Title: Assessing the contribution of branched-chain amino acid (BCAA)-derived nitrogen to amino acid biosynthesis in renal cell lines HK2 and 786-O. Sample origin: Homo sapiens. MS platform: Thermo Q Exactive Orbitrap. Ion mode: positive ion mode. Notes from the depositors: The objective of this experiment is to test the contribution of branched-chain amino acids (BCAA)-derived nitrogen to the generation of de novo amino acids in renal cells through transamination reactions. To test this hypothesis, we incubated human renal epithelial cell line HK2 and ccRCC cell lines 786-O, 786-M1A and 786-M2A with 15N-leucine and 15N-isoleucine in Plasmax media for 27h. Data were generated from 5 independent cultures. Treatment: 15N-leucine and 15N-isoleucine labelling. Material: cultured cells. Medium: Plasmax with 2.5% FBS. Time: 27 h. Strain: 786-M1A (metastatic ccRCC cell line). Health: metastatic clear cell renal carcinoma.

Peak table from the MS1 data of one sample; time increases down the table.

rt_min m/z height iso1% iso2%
17.51 747.828 3.4e5 - -
17.51 104.008 3.2e5 - -
17.51 590.855 3.1e5 - -
17.51 292.907 2.8e5 - -
17.51 705.837 2.7e5 - -
17.51 254.932 2.1e5 - -
17.51 147.998 2.1e5 - -
17.51 749.799 2.0e5 - -
17.51 213.109 2.0e5 - -
17.51 497.855 1.1e5 - -
17.51 357.907 1.0e5 - -
17.51 332.868 1.0e5 - -
17.51 630.777 9.0e4 - -
17.53 209.972 6.9e5 - -
17.53 227.125 4.8e5 - -
17.53 128.911 4.6e5 - -
17.53 128.942 4.4e5 - -
17.53 234.901 3.6e5 - -
17.53 234.877 2.5e5 - -
17.53 250.948 2.2e5 - -
17.53 442.874 2.1e5 - -
17.53 235.017 2.0e5 - -
17.53 356.912 1.9e5 - -
17.53 656.801 1.6e5 - -
17.55 128.913 9.5e5 - -
17.55 128.961 8.3e5 - -
17.55 102.974 7.6e5 - -
17.55 128.944 6.3e5 - -
17.55 171.099 5.5e5 - -
17.55 665.818 4.8e5 - -
17.55 128.972 4.8e5 - -
17.55 553.812 4.6e5 42 -
17.55 317.915 4.0e5 - -
17.55 253.931 3.8e5 - -
17.55 251.944 2.9e5 - -
17.55 528.854 2.5e5 - -
17.55 612.868 2.1e5 - -
17.55 253.962 1.1e5 - -
17.57 447.848 5.6e5 - -
17.57 550.868 3.1e5 - -
17.57 234.935 3.1e5 - -
17.57 302.904 3.1e5 - -
17.57 248.930 2.6e5 - -
17.57 318.880 2.5e5 - -
17.57 682.824 2.5e5 - -
17.57 594.831 2.2e5 - -
17.57 127.969 2.1e5 - -
17.57 342.896 1.4e5 - -
17.57 678.814 1.1e5 - -
17.59 546.802 6.7e5 - -
17.59 128.964 5.3e5 - -
17.59 693.815 4.3e5 - -
17.59 704.805 4.0e5 - -
17.59 651.823 3.4e5 - -
17.59 724.813 3.2e5 - -
17.59 168.952 3.1e5 - -
17.59 735.805 2.3e5 - -
17.59 714.737 9.3e4 - -
17.62 436.840 6.1e5 - -
17.62 236.933 2.5e5 - -
17.62 662.813 2.0e5 - -
17.62 359.921 1.9e5 - -
17.62 398.872 1.9e5 - -
17.62 199.094 1.9e5 - -
17.62 292.888 1.3e5 - -
17.64 608.801 8.6e5 - -
17.64 692.783 6.9e5 - -
17.64 652.765 5.3e5 - -
17.64 374.866 4.9e5 - -
17.64 674.746 4.4e5 - -
17.64 608.775 3.9e5 - -
17.64 714.765 3.8e5 - -
17.64 736.746 2.5e5 - -
17.64 464.817 2.3e5 - -
17.64 104.992 1.6e5 - -
17.64 442.836 9.2e4 - -
17.66 732.801 1.0e6 - -
17.66 330.876 9.3e5 - -
17.66 626.837 8.6e5 - -
17.66 710.820 7.0e5 - -
17.66 630.783 6.4e5 - -
17.66 458.874 5.5e5 - -
17.66 228.006 5.2e5 - -
17.66 144.932 5.0e5 - -
17.66 144.920 4.4e5 - -
17.66 144.909 3.2e5 - -
17.66 242.878 1.9e5 - -
17.66 690.720 1.8e5 - -
17.66 650.820 1.5e5 - -
17.68 478.793 8.6e5 - -
17.68 518.811 6.0e5 - -
17.68 456.812 5.8e5 - -
17.68 664.793 5.1e5 - -
17.68 374.891 4.9e5 - -
17.68 686.775 4.2e5 - -
17.68 726.793 3.5e5 - -
17.68 624.775 3.4e5 - -
17.68 324.859 3.4e5 - -
17.68 748.775 3.3e5 - -
17.68 270.900 2.7e5 - -
17.68 708.757 2.3e5 - -
17.68 668.737 2.1e5 - -
17.68 267.868 2.0e5 - -
17.68 482.855 1.9e5 - -
17.68 624.749 1.8e5 - -
17.68 458.808 1.4e5 - -
17.68 168.922 1.1e5 - -
17.70 136.075 9.0e5 - -
17.70 602.793 4.8e5 - -
17.70 518.785 4.8e5 - -
17.70 584.757 4.7e5 - -
17.70 540.793 3.5e5 - -
17.70 562.774 2.4e5 - -
17.70 452.814 2.2e5 - -
17.70 414.819 2.2e5 - -
17.70 600.731 1.8e5 - -
17.70 582.810 1.8e5 - -
17.70 472.785 1.7e5 - -
17.70 520.810 1.4e5 - -
17.70 578.747 1.4e5 - -
17.70 504.835 1.2e5 - -
17.72 434.829 1.0e6 - -
17.72 412.847 9.3e5 - -
17.72 496.830 7.6e5 - -
17.72 558.830 7.3e5 - -
17.72 352.845 3.7e5 - -
17.72 642.811 3.4e5 - -
17.72 240.886 3.1e5 - -
17.72 374.827 3.1e5 - -
17.72 596.785 2.8e5 - -
17.72 646.756 2.2e5 - -
17.72 430.821 1.5e5 - -
17.72 330.864 1.3e5 - -
17.72 138.919 1.2e5 - -
17.72 230.907 1.0e5 - -
17.74 328.865 1.1e6 - -
17.74 580.812 6.8e5 - -
17.74 284.875 6.7e5 - -
17.74 388.803 4.4e5 - -
17.74 284.866 4.2e5 - -
17.74 366.821 3.9e5 - -
17.74 144.944 3.6e5 - -
17.74 494.766 3.2e5 - -
17.74 428.795 2.9e5 - -
17.74 390.830 2.3e5 - -
17.74 474.848 2.0e5 - -
17.74 346.850 2.0e5 - -
17.74 680.767 1.9e5 - -
17.74 534.759 1.7e5 - -
17.74 556.767 1.7e5 - -
17.74 534.785 1.6e5 - -
17.74 144.937 1.5e5 - -
17.74 324.829 1.4e5 - -
17.74 226.910 1.2e5 - -
17.74 436.827 1.1e5 - -
17.76 268.863 9.2e5 - -
17.76 322.831 7.0e5 - -
17.76 98.984 5.5e5 - -
17.76 202.891 5.2e5 - -
17.76 80.954 3.7e5 - -
17.76 244.883 3.6e5 - -
17.76 144.910 2.5e5 - -
17.76 428.821 2.5e5 - -
17.76 450.803 2.2e5 - -
17.76 144.880 1.7e5 - -
17.76 618.767 1.6e5 - -
17.76 122.945 1.6e5 - -
17.76 306.883 1.3e5 - -
17.76 560.828 1.3e5 - -
17.76 498.828 1.2e5 - -
17.76 258.887 1.0e5 - -
17.76 286.874 9.7e4 - -
17.79 216.867 4.7e5 - -
17.79 178.873 4.0e5 - -
17.79 96.928 2.9e5 - -
17.79 144.946 2.8e5 - -
17.79 284.837 2.5e5 - -
17.79 344.839 2.5e5 - -
17.79 574.803 2.2e5 - -
17.79 180.904 2.0e5 - -
17.79 512.803 1.9e5 - -
17.79 340.833 1.5e5 - -
17.79 390.865 1.3e5 - -
17.79 406.804 1.2e5 - -
17.79 202.886 1.2e5 - -
17.79 218.865 1.1e5 - -
17.79 186.924 8.9e4 - -
17.79 164.897 8.4e4 - -
17.81 218.895 7.5e5 - -
17.81 366.960 4.7e5 - -
17.81 144.908 2.7e5 - -
17.81 260.857 1.5e5 - -
17.81 298.813 1.2e5 - -
17.81 160.908 1.1e5 - -
17.81 185.954 9.9e4 - -
17.83 234.869 1.6e5 - -
17.83 218.186 1.1e5 - -
17.83 202.917 9.1e4 - -
17.85 178.903 3.2e5 - -
17.85 300.840 1.4e5 - -
17.85 120.972 1.1e5 - -
17.85 156.945 8.5e4 - -
17.85 196.937 8.2e4 - -
17.90 368.957 1.8e5 - -
17.90 317.114 1.1e5 - -
17.90 245.978 1.1e5 - -
17.90 201.109 1.0e5 - -
17.90 212.083 8.2e4 - -
17.92 364.963 4.7e5 - -
17.92 288.006 1.3e5 - -
17.94 243.980 7.8e5 - -
17.94 232.040 6.3e5 - -
17.94 277.094 4.3e5 18 10
17.94 219.929 1.5e5 - -
17.96 136.075 9.4e5 - -
17.96 198.922 2.8e5 - -
17.96 332.161 1.8e5 - -
17.96 255.062 9.4e4 - -
17.96 177.976 9.1e4 - -
17.96 352.983 8.7e4 - -
17.96 144.976 8.3e4 - -
17.98 243.120 1.3e5 - -
17.98 388.226 1.2e5 - -
17.98 212.104 8.6e4 - -
18.02 326.208 1.1e5 - -
18.02 139.050 8.7e4 - -
18.04 272.032 1.5e5 - -
18.07 98.984 7.8e5 - -
18.07 89.107 4.4e5 - -
18.07 88.112 4.3e5 - -
18.07 182.948 9.5e4 - -
18.09 212.105 1.0e5 - -
18.11 179.010 8.4e4 - -
18.13 136.075 8.3e5 - -
18.13 707.221 8.8e4 - -
18.15 96.957 2.9e5 - -
18.17 98.984 8.5e5 - -
18.17 160.180 2.5e5 - -
18.21 618.570 1.2e5 - -
18.26 122.006 1.2e5 - -
18.26 212.105 1.1e5 - -
18.32 94.065 8.9e4 - -
18.34 212.105 1.3e5 - -
18.34 199.179 8.9e4 - -
18.38 136.075 8.8e5 - -
18.51 546.792 9.8e4 - -
18.53 137.071 4.5e5 - -
18.53 132.076 2.7e5 - -
18.59 618.820 1.2e5 - -
18.59 249.184 9.8e4 - -
18.64 177.112 1.2e5 - -
18.64 618.694 9.7e4 - -
18.64 124.041 9.2e4 - -
18.66 237.911 8.3e4 - -
18.70 98.984 9.2e5 - -
18.70 710.788 9.7e4 - -
18.70 304.265 8.4e4 - -
18.72 105.953 1.3e5 - -
18.74 710.075 1.5e5 58 -
18.77 710.645 8.6e4 - -
18.83 158.165 3.2e5 - -
18.83 414.849 1.0e5 - -
18.85 139.050 1.4e5 - -
18.85 618.570 1.1e5 - -
18.85 304.264 8.1e4 - -
18.87 167.012 8.3e4 - -
18.89 203.223 3.0e5 - -
18.92 124.041 9.5e4 - -
18.92 619.069 8.1e4 - -
18.94 147.168 7.2e5 - -
18.96 212.103 1.4e5 - -
18.98 212.105 1.4e5 - -
18.98 209.068 8.9e4 - -
19.00 136.075 9.0e5 - -
19.00 304.264 8.9e4 - -
19.00 199.179 8.7e4 - -
19.02 137.071 3.2e5 - -
19.02 184.073 1.2e5 - -
19.02 173.081 1.2e5 - -
19.09 98.984 9.3e5 - -
19.09 710.075 1.4e5 - -
19.13 127.111 1.2e5 - -
19.26 618.071 1.1e5 - -
19.26 710.787 9.1e4 - -
19.26 388.253 9.0e4 - -
19.28 136.075 8.8e5 - -
19.28 181.028 1.2e5 - -
19.28 130.142 9.3e4 - -
19.33 132.065 8.8e4 - -
19.35 212.104 1.6e5 - -
19.35 304.265 9.6e4 - -
19.35 308.090 8.8e4 - -
19.37 88.075 9.4e5 - -
19.39 244.154 1.1e5 - -
19.39 304.229 9.6e4 - -
19.43 140.021 1.5e5 - -
19.43 201.159 8.4e4 - -
19.46 156.076 8.2e4 - -
19.48 136.075 1.0e6 - -
19.50 98.984 9.3e5 - -
19.50 199.179 9.5e4 - -
19.50 212.081 8.6e4 - -
19.50 104.107 8.5e4 - -
19.52 326.987 8.2e4 - -
19.57 88.075 9.2e5 - -
19.57 619.071 1.1e5 - -
19.65 141.091 1.9e5 - -
19.65 199.179 8.8e4 - -
19.65 143.010 8.5e4 - -
19.65 618.820 8.3e4 - -
19.67 118.086 1.3e5 - -
19.70 129.138 9.2e5 - -
19.72 98.984 9.2e5 - -
19.74 710.074 9.9e4 - -
19.76 136.075 9.3e5 - -
19.81 88.075 9.2e5 - -
19.89 124.041 1.3e5 - -
19.89 618.944 1.2e5 - -
19.89 127.075 8.1e4 - -
19.91 164.091 8.3e4 - -
19.94 98.984 9.3e5 - -
19.94 236.897 1.2e5 - -
19.96 136.075 9.9e5 - -
19.96 212.105 1.8e5 - -
20.00 304.264 9.3e4 - -
20.00 199.179 8.8e4 - -
20.02 462.145 2.1e5 - -
20.07 212.985 8.9e4 - -
20.11 123.040 8.8e5 6 -
20.11 212.084 2.1e5 - -
20.11 304.229 1.1e5 - -
20.11 188.091 1.0e5 - -
20.11 619.070 9.0e4 - -
20.11 326.987 8.5e4 - -
20.13 146.081 1.3e5 - -
20.13 618.819 1.1e5 - -
20.15 129.091 8.2e4 - -
20.17 98.984 8.9e5 - -
20.20 212.105 2.1e5 - -
20.22 136.075 1.0e6 - -
20.22 197.016 1.3e5 - -
20.22 171.959 1.0e5 - -
20.30 212.062 1.2e5 - -
20.32 147.162 4.5e5 - -
20.32 212.086 1.9e5 - -
20.32 304.233 8.3e4 - -
20.37 98.984 8.9e5 - -
20.37 141.051 2.5e5 - -
20.39 288.224 9.0e5 12 -
20.39 164.066 7.7e5 12 17
20.39 236.112 5.5e5 - -
20.39 304.265 1.0e5 - -
20.39 217.069 8.8e4 - -
20.39 166.975 8.1e4 - -
20.41 136.075 1.0e6 - -
20.41 129.127 1.6e5 - -
20.41 463.146 1.0e5 - -
20.41 206.102 8.6e4 - -
20.43 88.075 1.1e6 - -
20.43 119.039 3.6e5 - -
20.43 159.065 2.7e5 - -
20.43 157.028 2.4e5 - -
20.43 169.122 1.0e5 - -
20.43 144.065 8.8e4 - -
20.50 199.179 9.6e4 - -
20.52 223.050 1.3e5 - -
20.52 154.086 1.0e5 - -
20.54 284.196 2.2e5 - -
20.54 376.059 9.0e4 - -
20.54 162.076 8.2e4 - -
20.56 374.062 2.9e5 - -
20.56 125.038 1.4e5 - -
20.58 88.075 8.1e5 - -
20.60 143.039 9.4e5 - -
20.60 212.105 1.9e5 - -
20.60 116.002 1.7e5 - -
20.60 212.127 1.3e5 - -
20.63 332.278 2.8e5 26 -
20.65 143.106 1.2e5 - -
20.65 304.265 9.5e4 - -
20.67 215.164 1.9e5 - -
20.67 200.034 8.1e4 - -
20.69 140.997 2.9e5 - -
20.71 212.064 1.1e5 - -
20.73 136.075 1.1e6 - -
20.73 111.080 9.3e4 - -
20.73 102.055 8.4e4 - -
20.78 216.066 9.1e5 - -
20.78 120.023 2.0e5 - -
20.78 166.046 1.8e5 - -
20.78 159.007 1.2e5 - -
20.80 193.094 2.2e5 - -
20.80 100.039 1.3e5 - -
20.80 124.041 1.1e5 - -
20.80 102.013 9.0e4 - -
20.82 98.984 7.5e5 - -
20.85 82.014 1.0e5 - -
20.87 182.023 6.4e5 - -
20.87 372.065 2.8e5 - -
20.87 127.075 9.3e4 - -
